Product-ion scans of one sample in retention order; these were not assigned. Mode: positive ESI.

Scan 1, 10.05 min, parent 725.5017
495.268; 8
607.393; 7
663.457; 17
664.458; 8
685.436; 100
686.439; 38
687.448; 8
706.153; 7
706.483; 8
721.494; 25
721.828; 47
722.161; 20
722.492; 7
725.493; 18

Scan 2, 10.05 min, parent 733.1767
175.134; 28
301.200; 37
409.265; 38
409.771; 28
466.303; 33
554.370; 47
706.152; 39
706.483; 38
730.151; 81
730.402; 34
730.479; 100
730.815; 89
731.166; 50
731.514; 48

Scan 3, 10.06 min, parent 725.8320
439.203; 9
495.271; 11
663.462; 11
664.457; 8
685.438; 100
686.437; 44
687.437; 10
706.146; 8
706.482; 8
706.817; 7
721.832; 14
722.165; 17
722.492; 10
725.826; 25

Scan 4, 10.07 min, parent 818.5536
706.152; 5
706.488; 12
706.753; 4
706.813; 4
760.506; 5
764.513; 5
773.192; 4
798.881; 5
799.213; 5
814.215; 6
814.543; 7
815.162; 5
816.568; 11
818.558; 100

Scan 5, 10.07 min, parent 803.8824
117.092; 8
175.131; 7
706.483; 9
719.463; 7
749.837; 9
755.185; 10
765.412; 7
784.541; 9
799.541; 19
799.882; 26
800.218; 19
800.559; 14
801.964; 7
803.881; 100

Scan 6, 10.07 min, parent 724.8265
495.261; 5
663.458; 10
685.436; 70
686.440; 22
687.442; 5
706.481; 5
720.826; 21
721.160; 98
721.493; 100
721.827; 30
722.161; 17
722.231; 4
722.493; 7
724.824; 10

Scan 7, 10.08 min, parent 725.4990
495.265; 5
607.390; 5
663.453; 14
664.457; 7
685.436; 100
686.438; 38
687.439; 9
706.147; 5
706.483; 11
721.497; 22
721.826; 42
722.165; 28
722.491; 10
725.494; 57

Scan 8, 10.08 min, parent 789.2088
99.083; 14
124.089; 13
495.272; 10
663.456; 15
769.514; 12
769.857; 23
784.860; 29
785.198; 55
785.536; 49
786.197; 13
786.553; 13
786.866; 10
787.221; 14
789.202; 100

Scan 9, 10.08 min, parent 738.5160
99.081; 17
117.089; 24
175.137; 24
233.174; 14
302.204; 12
721.147; 13
735.498; 100
735.835; 79
736.167; 61
736.504; 29
736.745; 16
736.833; 16
736.977; 10
738.507; 23

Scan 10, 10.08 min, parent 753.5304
175.132; 26
267.176; 30
344.906; 22
505.336; 28
618.405; 20
621.419; 29
706.502; 22
737.521; 24
749.839; 61
750.178; 79
750.504; 100
750.847; 51
751.509; 19
753.521; 50

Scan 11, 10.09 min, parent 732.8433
99.081; 36
117.092; 70
157.122; 35
175.133; 34
186.126; 56
305.875; 33
409.269; 27
467.309; 29
706.483; 52
706.815; 46
730.158; 82
730.488; 100
730.823; 65
731.155; 52

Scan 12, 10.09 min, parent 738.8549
175.134; 14
273.184; 10
402.265; 11
409.269; 13
605.400; 10
721.159; 15
721.473; 11
723.498; 12
735.502; 78
735.836; 100
736.168; 63
736.499; 38
736.822; 11
737.176; 11

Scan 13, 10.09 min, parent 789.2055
87.043; 7
124.085; 20
125.082; 11
267.181; 7
663.453; 7
706.480; 6
769.521; 9
784.862; 24
785.203; 54
785.533; 31
785.865; 10
787.210; 7
787.569; 8
789.206; 100

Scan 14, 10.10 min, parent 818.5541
157.127; 5
706.472; 11
706.804; 6
725.492; 8
740.426; 5
754.860; 7
764.177; 5
764.512; 6
764.855; 5
814.207; 5
816.055; 5
816.565; 20
816.907; 15
818.556; 100

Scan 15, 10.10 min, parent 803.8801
117.090; 7
147.100; 5
195.149; 5
744.825; 8
749.827; 8
754.819; 6
784.862; 6
799.538; 10
799.870; 12
800.212; 17
801.560; 7
801.894; 7
802.221; 13
803.883; 100

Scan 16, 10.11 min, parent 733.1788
81.030; 44
175.135; 47
262.834; 33
433.277; 39
447.302; 43
460.301; 32
467.300; 41
496.831; 36
525.350; 67
554.367; 33
730.154; 78
730.483; 100
730.822; 60
731.508; 38

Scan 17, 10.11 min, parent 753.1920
117.093; 18
241.142; 17
277.183; 20
325.221; 21
408.260; 21
547.858; 19
679.464; 32
685.453; 19
749.504; 52
749.834; 80
750.169; 100
750.515; 77
750.838; 25
753.184; 33

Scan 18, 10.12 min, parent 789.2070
117.093; 7
124.087; 11
582.888; 6
740.515; 7
769.514; 6
784.865; 14
785.205; 40
785.533; 21
785.874; 13
786.856; 5
787.037; 9
787.213; 5
787.559; 12
789.201; 100

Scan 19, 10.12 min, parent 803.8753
117.092; 5
325.227; 4
505.332; 4
706.489; 4
740.160; 5
740.507; 6
755.171; 9
799.526; 5
800.211; 5
800.632; 4
800.860; 4
801.891; 12
802.234; 12
803.882; 100

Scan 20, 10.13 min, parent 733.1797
175.135; 30
305.874; 28
409.264; 40
431.284; 35
438.294; 35
467.308; 42
467.803; 32
505.333; 27
554.365; 31
621.419; 27
707.149; 28
730.161; 79
730.826; 100
731.516; 52

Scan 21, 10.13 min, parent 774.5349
117.091; 12
720.813; 32
721.159; 20
721.487; 15
754.838; 12
755.183; 19
770.189; 22
770.520; 76
770.858; 70
771.194; 27
771.554; 19
771.868; 10
772.540; 21
774.526; 100

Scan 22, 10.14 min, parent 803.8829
115.073; 3
175.135; 3
554.372; 3
745.500; 4
755.179; 3
784.190; 3
799.867; 3
800.213; 6
800.566; 6
800.655; 3
801.056; 4
801.885; 7
802.228; 9
803.880; 100

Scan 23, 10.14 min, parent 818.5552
291.882; 4
374.897; 3
408.769; 3
456.973; 3
584.396; 3
699.475; 4
706.474; 3
758.869; 4
814.550; 7
815.224; 3
816.570; 6
816.660; 3
816.903; 11
818.556; 100

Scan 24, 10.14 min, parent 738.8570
117.090; 25
159.141; 19
166.126; 21
195.147; 19
505.342; 19
679.467; 29
721.157; 22
735.502; 57
735.837; 100
736.181; 43
736.507; 34
736.990; 20
737.244; 19
738.848; 39

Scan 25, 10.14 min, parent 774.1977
720.820; 8
737.500; 9
754.854; 8
755.187; 13
755.514; 7
769.532; 6
769.857; 35
770.190; 100
770.522; 86
770.858; 36
771.198; 8
771.536; 10
772.546; 7
774.193; 42

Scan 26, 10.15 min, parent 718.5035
117.090; 34
175.132; 15
273.186; 20
305.869; 20
379.234; 16
389.253; 19
409.269; 17
525.348; 20
679.465; 25
715.484; 40
715.811; 100
716.150; 35
716.480; 24
716.819; 26

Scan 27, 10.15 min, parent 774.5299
447.303; 8
511.331; 8
721.156; 8
721.492; 11
754.847; 12
755.180; 12
770.187; 17
770.523; 57
770.792; 8
770.863; 26
771.193; 21
771.503; 8
772.195; 8
774.529; 100

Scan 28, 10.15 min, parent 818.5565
186.137; 3
389.252; 4
506.339; 4
510.317; 3
555.368; 3
740.857; 4
741.507; 3
759.849; 4
760.184; 5
764.166; 3
814.563; 4
816.559; 8
816.907; 7
818.555; 100

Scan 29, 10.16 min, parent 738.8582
159.135; 31
175.131; 32
233.176; 28
375.229; 32
621.414; 28
679.448; 40
700.461; 27
735.145; 43
735.211; 36
735.502; 68
735.838; 100
736.166; 89
736.490; 36
738.859; 62

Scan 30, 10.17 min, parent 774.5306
117.088; 8
233.173; 8
389.250; 9
755.184; 20
770.192; 26
770.520; 47
770.853; 29
771.190; 10
771.474; 7
771.866; 11
772.205; 8
772.873; 17
773.015; 8
774.528; 100

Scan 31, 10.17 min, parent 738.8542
108.088; 29
117.090; 39
215.150; 36
313.200; 28
389.248; 50
460.304; 27
518.336; 31
563.374; 38
665.446; 39
735.502; 100
735.831; 74
736.168; 43
736.488; 56
738.857; 45

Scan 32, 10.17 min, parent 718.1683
247.829; 21
267.178; 24
351.221; 21
371.247; 21
390.250; 22
437.288; 20
447.301; 34
467.804; 22
505.336; 35
525.349; 30
715.477; 82
715.815; 100
716.147; 55
716.497; 28

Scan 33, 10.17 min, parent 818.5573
99.082; 8
117.092; 4
243.822; 4
305.873; 5
379.238; 4
496.330; 4
759.520; 5
760.139; 4
769.525; 6
789.412; 4
816.576; 13
816.782; 3
816.905; 22
818.554; 100

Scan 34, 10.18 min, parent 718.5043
99.080; 46
175.136; 58
247.835; 67
267.178; 69
286.860; 56
305.869; 56
496.840; 47
505.331; 56
524.350; 46
714.977; 50
715.481; 100
715.817; 89
716.149; 93
716.479; 69

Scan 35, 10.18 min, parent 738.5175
117.090; 40
301.212; 36
342.217; 38
350.222; 36
447.299; 42
518.341; 45
525.346; 41
563.372; 35
735.159; 43
735.498; 81
735.840; 100
736.490; 50
736.742; 58
738.513; 82

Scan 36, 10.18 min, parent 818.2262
291.223; 5
467.815; 4
475.298; 4
545.373; 5
706.474; 6
726.166; 4
755.529; 5
759.201; 4
759.852; 4
814.223; 5
814.557; 5
815.244; 5
816.563; 12
818.221; 100

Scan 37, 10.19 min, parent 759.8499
325.216; 15
706.153; 35
706.486; 28
706.816; 36
740.181; 36
740.510; 71
740.839; 19
741.176; 14
741.838; 16
755.517; 44
755.849; 100
756.182; 63
756.523; 42
759.854; 51

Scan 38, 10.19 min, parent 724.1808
101.094; 13
313.202; 12
447.285; 11
467.305; 14
525.351; 12
680.450; 13
685.432; 40
686.448; 13
720.826; 88
721.156; 100
721.494; 87
721.826; 55
722.501; 11
724.173; 20

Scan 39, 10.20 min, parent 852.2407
157.123; 12
725.495; 15
725.835; 13
741.157; 17
775.509; 14
799.213; 14
833.231; 23
847.905; 63
848.163; 13
848.240; 100
848.571; 39
848.901; 50
850.592; 27
852.240; 67

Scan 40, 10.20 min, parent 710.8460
99.086; 3
108.085; 4
175.140; 5
301.198; 3
447.301; 5
667.198; 4
706.501; 4
706.818; 32
707.155; 100
707.222; 9
707.485; 31
707.819; 11
708.144; 5
708.820; 6

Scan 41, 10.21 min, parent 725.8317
99.079; 3
117.091; 2
215.145; 2
273.187; 2
305.874; 1
325.219; 2
467.309; 1
685.437; 3
686.440; 2
723.844; 3
723.992; 2
724.177; 3
724.244; 2
725.831; 100

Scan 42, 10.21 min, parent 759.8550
186.120; 14
197.119; 10
706.147; 33
706.483; 16
725.823; 13
740.168; 14
740.507; 43
741.174; 10
755.511; 29
755.847; 97
756.187; 47
756.516; 53
757.027; 11
759.850; 100

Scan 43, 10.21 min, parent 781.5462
117.085; 20
339.896; 21
407.948; 20
475.298; 25
725.492; 79
725.830; 96
726.169; 100
726.502; 45
777.529; 34
778.042; 21
778.183; 27
779.171; 22
779.243; 22
779.526; 38

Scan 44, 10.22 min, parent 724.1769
117.089; 22
306.204; 15
467.314; 17
525.350; 15
563.371; 16
680.466; 17
685.434; 28
720.822; 34
720.978; 19
721.159; 100
721.490; 68
721.831; 33
721.982; 18
724.177; 28

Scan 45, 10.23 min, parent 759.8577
706.153; 15
706.495; 13
706.825; 13
740.171; 36
740.510; 18
740.833; 20
741.508; 13
755.521; 21
755.846; 53
756.175; 40
756.514; 23
757.519; 12
757.863; 14
759.855; 100

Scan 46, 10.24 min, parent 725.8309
81.031; 1
233.176; 2
244.167; 1
286.858; 1
325.222; 2
389.256; 1
438.287; 1
679.461; 1
685.431; 2
722.168; 1
723.493; 2
723.840; 3
724.178; 3
725.830; 100

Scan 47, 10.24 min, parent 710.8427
117.092; 10
166.128; 12
175.128; 12
176.139; 14
195.152; 10
273.191; 18
371.249; 9
389.250; 9
621.414; 12
685.784; 9
706.816; 49
707.151; 100
707.234; 9
707.486; 53

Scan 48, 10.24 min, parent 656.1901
223.139; 16
331.218; 14
348.905; 12
377.230; 12
447.280; 15
572.805; 12
624.300; 12
653.107; 15
653.187; 19
653.407; 16
653.782; 17
654.420; 13
654.476; 15
656.188; 100

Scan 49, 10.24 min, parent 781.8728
99.080; 18
117.092; 21
157.119; 15
495.826; 17
598.878; 16
725.496; 98
725.832; 100
726.167; 40
726.496; 50
740.508; 25
778.861; 38
779.194; 37
779.521; 44
779.870; 34

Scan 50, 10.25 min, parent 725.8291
99.080; 1
215.152; 1
244.169; 1
247.836; 1
273.186; 1
505.336; 1
583.399; 1
621.413; 1
679.456; 1
685.440; 1
723.500; 2
723.841; 3
724.177; 4
725.830; 100

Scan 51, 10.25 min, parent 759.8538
706.476; 6
725.828; 8
740.171; 12
740.506; 12
740.820; 6
755.508; 10
755.848; 28
756.049; 7
756.183; 18
756.518; 19
756.994; 6
757.863; 9
758.194; 10
759.853; 100

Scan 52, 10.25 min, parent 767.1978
244.164; 29
247.831; 52
424.778; 40
540.362; 29
740.515; 36
740.838; 30
741.171; 71
763.535; 30
763.851; 32
764.175; 52
764.510; 100
764.850; 70
765.185; 43
765.516; 76

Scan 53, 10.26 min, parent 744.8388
563.377; 6
725.490; 8
725.830; 8
740.508; 14
740.766; 5
740.841; 100
741.175; 95
741.504; 36
741.660; 4
741.842; 16
742.203; 4
742.503; 6
743.244; 7
744.830; 14

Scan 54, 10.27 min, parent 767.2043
166.138; 27
233.171; 33
255.160; 28
389.257; 29
402.268; 36
431.281; 31
467.307; 31
725.833; 27
740.845; 100
764.180; 83
764.509; 62
764.844; 61
765.178; 67
765.508; 48

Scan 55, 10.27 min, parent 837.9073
117.093; 10
740.836; 11
774.860; 16
783.532; 11
789.530; 12
808.199; 11
818.570; 10
833.568; 22
833.898; 34
834.185; 10
834.241; 14
835.088; 18
836.244; 17
837.905; 100

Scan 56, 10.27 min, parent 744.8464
99.081; 3
706.486; 3
725.500; 10
725.831; 8
726.496; 8
740.514; 12
740.839; 73
741.177; 100
741.510; 35
741.851; 18
742.177; 6
742.513; 4
744.836; 20

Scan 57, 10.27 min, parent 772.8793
387.245; 9
506.343; 11
621.416; 10
679.453; 10
725.489; 10
768.855; 23
769.180; 27
769.246; 11
769.525; 58
769.857; 100
770.191; 52
770.531; 33
770.844; 10
772.891; 14

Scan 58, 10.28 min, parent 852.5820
277.177; 10
554.375; 12
665.435; 10
741.171; 11
759.521; 11
810.257; 12
833.899; 16
848.563; 25
848.911; 18
849.603; 13
849.902; 12
850.587; 30
850.920; 20
852.586; 100

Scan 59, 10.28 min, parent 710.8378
117.090; 46
177.124; 25
233.175; 30
273.186; 21
359.250; 26
447.303; 22
505.338; 21
621.410; 35
667.449; 24
706.817; 69
706.869; 37
707.151; 100
707.500; 22
707.814; 24

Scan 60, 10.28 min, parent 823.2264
591.397; 19
677.443; 17
774.220; 26
774.872; 19
803.885; 31
817.078; 17
818.890; 29
819.222; 89
819.550; 77
819.898; 24
820.225; 19
820.577; 23
821.548; 18
823.224; 100

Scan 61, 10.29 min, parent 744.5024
725.499; 6
725.832; 7
726.167; 7
740.169; 6
740.504; 65
740.841; 100
741.175; 57
741.513; 21
741.836; 8
742.502; 3
744.504; 16

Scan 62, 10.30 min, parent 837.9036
239.095; 7
677.438; 7
725.822; 8
784.524; 10
789.198; 8
795.537; 7
803.552; 9
833.564; 23
833.907; 15
834.100; 7
834.594; 7
835.913; 16
836.232; 7
837.900; 100

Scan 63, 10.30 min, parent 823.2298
726.170; 8
774.522; 12
803.536; 9
803.887; 9
818.568; 9
818.885; 23
819.045; 8
819.094; 8
819.231; 62
819.555; 17
819.901; 16
821.240; 16
821.595; 8
823.227; 100

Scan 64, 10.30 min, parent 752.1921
409.270; 26
496.327; 30
547.364; 28
585.403; 28
634.936; 26
725.489; 39
725.850; 57
726.161; 32
726.500; 45
749.029; 26
749.500; 49
749.840; 100
750.156; 43
750.500; 79

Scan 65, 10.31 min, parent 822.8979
99.079; 10
297.849; 11
395.274; 9
744.179; 11
803.881; 20
818.551; 43
818.891; 56
819.224; 33
819.555; 40
820.545; 20
820.593; 11
820.912; 10
821.241; 9
822.898; 100

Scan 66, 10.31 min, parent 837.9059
389.259; 7
496.330; 7
725.494; 7
725.823; 7
726.162; 15
775.188; 6
790.192; 5
833.555; 6
833.907; 17
834.259; 5
834.586; 7
835.581; 5
836.251; 15
837.903; 100

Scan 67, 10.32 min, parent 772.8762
460.306; 13
467.817; 13
511.346; 13
540.356; 16
725.488; 17
752.248; 15
768.841; 13
768.870; 16
769.185; 35
769.516; 100
769.851; 54
770.185; 42
770.542; 14
772.867; 51

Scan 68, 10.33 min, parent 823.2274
175.135; 8
725.493; 6
764.512; 7
767.530; 6
803.533; 7
803.859; 7
818.839; 6
818.896; 12
819.222; 29
819.556; 22
820.098; 9
821.229; 17
821.597; 8
823.226; 100

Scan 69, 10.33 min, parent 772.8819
101.096; 24
482.308; 19
709.468; 19
714.976; 23
725.821; 23
726.167; 24
768.837; 24
769.187; 49
769.525; 100
769.767; 22
769.861; 65
770.189; 52
770.521; 45
772.881; 35

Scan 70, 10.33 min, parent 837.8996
554.362; 5
699.976; 6
726.137; 7
780.188; 6
783.536; 7
789.205; 6
797.545; 5
833.567; 10
833.897; 5
834.227; 5
834.573; 10
835.905; 9
836.246; 12
837.894; 100

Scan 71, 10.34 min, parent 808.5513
725.812; 9
754.846; 9
759.507; 14
774.537; 13
788.873; 14
804.218; 50
804.548; 63
804.879; 33
805.225; 13
805.564; 19
805.882; 12
806.557; 34
806.894; 13
808.550; 100

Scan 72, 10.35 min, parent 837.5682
173.077; 10
345.227; 6
564.384; 8
725.495; 16
725.823; 8
783.869; 7
789.203; 7
833.560; 12
833.885; 6
834.095; 13
835.592; 15
835.842; 7
835.925; 9
837.568; 100

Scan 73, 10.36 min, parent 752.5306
99.079; 48
117.088; 31
281.852; 35
460.303; 26
467.811; 32
554.376; 27
612.410; 31
679.449; 28
726.159; 34
726.512; 27
749.496; 77
749.828; 100
750.179; 39
750.498; 67

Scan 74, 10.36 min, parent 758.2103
117.090; 19
175.138; 10
280.180; 9
305.875; 9
342.244; 9
547.359; 12
714.960; 13
740.502; 14
754.848; 37
755.034; 12
755.184; 100
755.517; 45
755.853; 25
756.042; 13

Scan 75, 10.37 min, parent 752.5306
99.079; 59
175.133; 75
186.128; 67
215.146; 87
233.174; 64
247.830; 62
267.180; 63
438.294; 70
725.831; 97
726.497; 70
749.514; 100
749.842; 68
750.170; 74
750.502; 93

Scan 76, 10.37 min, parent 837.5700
99.078; 7
133.090; 8
173.076; 7
725.482; 7
759.848; 8
802.875; 6
818.874; 6
833.242; 6
833.893; 8
834.241; 8
834.613; 8
835.591; 13
835.915; 7
837.565; 100

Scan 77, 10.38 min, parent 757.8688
117.088; 14
228.823; 13
233.174; 13
273.186; 16
489.314; 14
505.326; 14
621.416; 14
754.173; 14
754.515; 24
754.843; 71
755.179; 63
755.511; 100
755.851; 32
756.191; 18

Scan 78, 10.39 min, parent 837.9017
424.784; 4
598.362; 4
725.832; 6
759.530; 6
774.176; 5
788.872; 5
819.577; 5
830.012; 5
833.903; 5
835.247; 5
835.632; 5
836.097; 5
836.253; 9
837.905; 100

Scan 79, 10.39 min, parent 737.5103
99.078; 32
267.182; 35
286.853; 23
325.220; 23
438.292; 23
496.330; 40
505.335; 22
553.866; 22
661.970; 26
723.464; 22
734.831; 72
735.166; 100
735.488; 85
737.505; 26

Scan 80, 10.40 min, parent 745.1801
117.089; 4
496.336; 3
725.495; 10
725.828; 9
726.160; 5
740.856; 3
741.169; 18
741.505; 17
741.845; 5
742.508; 7
742.857; 7
743.196; 6
743.527; 8
745.175; 100

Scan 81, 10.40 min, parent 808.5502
175.144; 7
335.231; 7
726.169; 7
755.189; 7
759.857; 17
789.200; 11
789.534; 13
804.215; 10
804.550; 30
804.880; 11
805.207; 8
806.579; 12
806.881; 9
808.547; 100

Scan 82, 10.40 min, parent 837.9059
233.175; 7
638.152; 6
726.474; 6
760.193; 9
788.883; 6
789.187; 7
789.538; 7
795.558; 6
834.221; 8
835.562; 7
835.914; 7
836.093; 12
836.253; 8
837.897; 100

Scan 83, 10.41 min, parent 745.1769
99.081; 3
117.089; 5
496.325; 3
725.495; 10
725.830; 6
726.170; 3
741.177; 10
741.509; 8
741.844; 4
742.523; 3
742.845; 3
743.192; 4
743.511; 8
745.177; 100

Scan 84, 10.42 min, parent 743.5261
117.094; 8
458.336; 5
621.426; 6
679.456; 6
725.490; 8
725.824; 6
726.159; 6
740.172; 81
740.241; 7
740.508; 100
740.844; 77
741.171; 52
741.510; 21
743.518; 14

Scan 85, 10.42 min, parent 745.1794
117.089; 3
186.134; 2
233.173; 2
409.271; 2
496.328; 3
563.377; 3
725.492; 8
725.832; 6
726.165; 3
741.173; 11
741.506; 6
741.847; 3
743.524; 4
745.179; 100

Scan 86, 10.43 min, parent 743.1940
117.094; 6
244.173; 6
438.795; 8
525.355; 7
725.844; 11
740.090; 6
740.172; 73
740.261; 12
740.351; 6
740.505; 100
740.568; 8
740.843; 96
741.180; 38
741.523; 8

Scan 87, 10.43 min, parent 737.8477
117.090; 41
175.133; 29
233.169; 45
438.293; 25
438.794; 28
447.296; 30
466.307; 33
554.372; 32
622.423; 37
734.828; 65
735.158; 95
735.492; 100
735.834; 33
736.161; 45

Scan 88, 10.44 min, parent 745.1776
117.091; 2
157.121; 2
306.208; 2
409.268; 2
725.839; 3
726.167; 3
726.492; 2
737.503; 2
741.185; 4
741.499; 3
743.189; 4
743.252; 2
743.516; 6
745.180; 100

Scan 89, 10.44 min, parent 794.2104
157.120; 15
740.515; 14
741.172; 12
759.855; 16
774.200; 36
774.521; 18
789.872; 22
790.197; 52
790.542; 17
790.903; 22
791.900; 12
792.208; 17
792.548; 23
794.210; 100

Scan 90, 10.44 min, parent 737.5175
117.093; 30
157.119; 31
175.136; 42
186.124; 24
244.162; 40
325.215; 33
409.270; 32
467.310; 47
467.819; 26
733.518; 28
734.831; 69
735.169; 41
735.495; 100
735.830; 32

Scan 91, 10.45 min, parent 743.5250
186.126; 11
389.247; 8
409.768; 10
621.433; 12
725.509; 19
725.827; 11
739.985; 9
740.175; 87
740.253; 10
740.504; 100
740.753; 8
740.841; 79
741.174; 22
741.515; 23
